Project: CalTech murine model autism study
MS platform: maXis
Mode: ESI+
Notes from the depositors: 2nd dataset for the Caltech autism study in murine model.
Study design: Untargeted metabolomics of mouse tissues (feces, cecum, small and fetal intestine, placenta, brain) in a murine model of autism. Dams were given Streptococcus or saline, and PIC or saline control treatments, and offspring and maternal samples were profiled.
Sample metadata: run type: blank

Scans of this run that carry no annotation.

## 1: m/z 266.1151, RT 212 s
[266.118, 999]
[193.098, 255]
[181.121, 204]
[127.073, 191]
[239.062, 191]
[75.045, 162]
[243.100, 157]
[157.094, 145]
[205.101, 140]
[249.155, 140]
[260.959, 140]
[115.077, 136]
[202.052, 132]
[180.072, 128]
[181.046, 128]
[191.053, 128]
[114.950, 123]
[183.087, 123]

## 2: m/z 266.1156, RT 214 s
[266.113, 999]
[243.099, 226]
[193.995, 157]
[107.071, 135]
[205.082, 135]
[93.065, 131]
[174.997, 128]
[163.108, 124]
[176.996, 120]
[264.174, 120]
[183.065, 117]
[204.956, 113]
[127.097, 109]
[170.017, 106]
[204.021, 106]
[221.988, 106]
[161.099, 102]
[196.941, 98]

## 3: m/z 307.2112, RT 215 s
[307.211, 999]
[171.015, 541]
[223.118, 284]
[155.019, 189]
[137.007, 159]
[153.004, 147]
[239.114, 79]
[172.014, 66]
[121.014, 57]
[305.165, 57]
[154.004, 52]
[205.107, 49]
[217.076, 46]
[263.148, 44]
[255.093, 42]
[156.015, 41]
[224.115, 41]
[138.001, 39]

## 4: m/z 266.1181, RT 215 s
[266.115, 999]
[183.019, 180]
[156.990, 156]
[227.091, 143]
[109.061, 123]
[165.082, 117]
[90.948, 110]
[122.982, 107]
[163.005, 107]
[202.096, 107]
[117.005, 100]
[175.007, 100]
[196.095, 97]
[83.085, 93]
[174.007, 93]
[202.195, 93]
[239.046, 93]
[247.092, 93]

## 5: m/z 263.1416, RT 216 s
[200.097, 999]
[158.054, 406]
[201.104, 294]
[209.105, 145]
[125.005, 136]
[245.180, 124]
[191.101, 121]
[222.130, 115]
[180.018, 112]
[255.085, 106]
[190.965, 103]
[167.056, 91]
[174.999, 91]
[124.005, 88]
[212.108, 88]
[188.944, 85]
[157.962, 82]
[121.064, 79]

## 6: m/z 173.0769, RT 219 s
[173.079, 999]
[150.015, 332]
[162.998, 141]
[132.008, 137]
[128.070, 133]
[85.100, 129]
[99.001, 124]
[148.972, 91]
[156.101, 91]
[121.967, 87]
[99.086, 79]
[149.940, 79]
[157.012, 79]
[165.001, 79]
[90.896, 70]
[131.906, 70]
[133.962, 54]

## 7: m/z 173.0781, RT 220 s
[173.075, 999]
[150.014, 357]
[151.021, 162]
[132.002, 123]
[158.075, 99]
[162.012, 88]
[149.061, 82]
[148.980, 80]
[167.947, 71]
[142.052, 69]
[118.073, 66]
[136.055, 66]
[153.028, 58]
[157.084, 58]
[149.940, 55]
[150.048, 52]
[155.109, 47]
[95.085, 44]

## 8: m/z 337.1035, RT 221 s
[337.104, 999]
[335.213, 388]
[293.115, 205]
[176.093, 187]
[276.078, 187]
[307.107, 187]
[174.997, 178]
[201.126, 178]
[334.822, 174]
[79.047, 156]
[139.110, 152]
[97.098, 147]
[251.050, 147]
[148.062, 143]
[256.145, 143]
[259.131, 143]
[301.042, 143]
[161.096, 138]

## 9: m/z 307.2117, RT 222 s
[307.212, 999]
[171.013, 377]
[223.118, 150]
[239.110, 121]
[137.006, 101]
[305.178, 82]
[155.018, 75]
[172.009, 54]
[139.010, 48]
[121.016, 44]
[224.117, 42]
[225.116, 40]
[291.156, 33]
[153.001, 29]
[221.102, 28]
[281.109, 28]
[193.124, 27]
[206.095, 27]

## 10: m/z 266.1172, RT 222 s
[266.115, 999]
[182.017, 532]
[175.000, 403]
[249.177, 395]
[229.158, 330]
[158.056, 306]
[175.112, 298]
[193.007, 290]
[200.098, 290]
[153.092, 258]
[160.046, 258]
[181.049, 258]
[93.065, 250]
[132.089, 250]
[237.148, 250]
[131.958, 242]
[259.088, 234]
[264.065, 234]

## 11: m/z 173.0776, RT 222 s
[173.077, 999]
[150.013, 339]
[149.064, 212]
[155.142, 159]
[115.959, 104]
[156.141, 94]
[161.047, 81]
[140.044, 78]
[162.997, 76]
[141.065, 73]
[105.031, 71]
[148.046, 68]
[131.104, 61]
[132.000, 58]
[157.120, 58]
[168.994, 53]
[143.993, 48]
[149.939, 43]

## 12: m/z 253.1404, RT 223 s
[253.143, 999]
[125.021, 216]
[206.038, 192]
[137.056, 178]
[83.087, 173]
[181.081, 173]
[218.050, 168]
[147.081, 163]
[165.086, 159]
[182.087, 159]
[193.017, 159]
[229.135, 149]
[190.079, 144]
[133.101, 135]
[154.060, 130]
[237.089, 130]
[196.055, 125]
[175.138, 115]
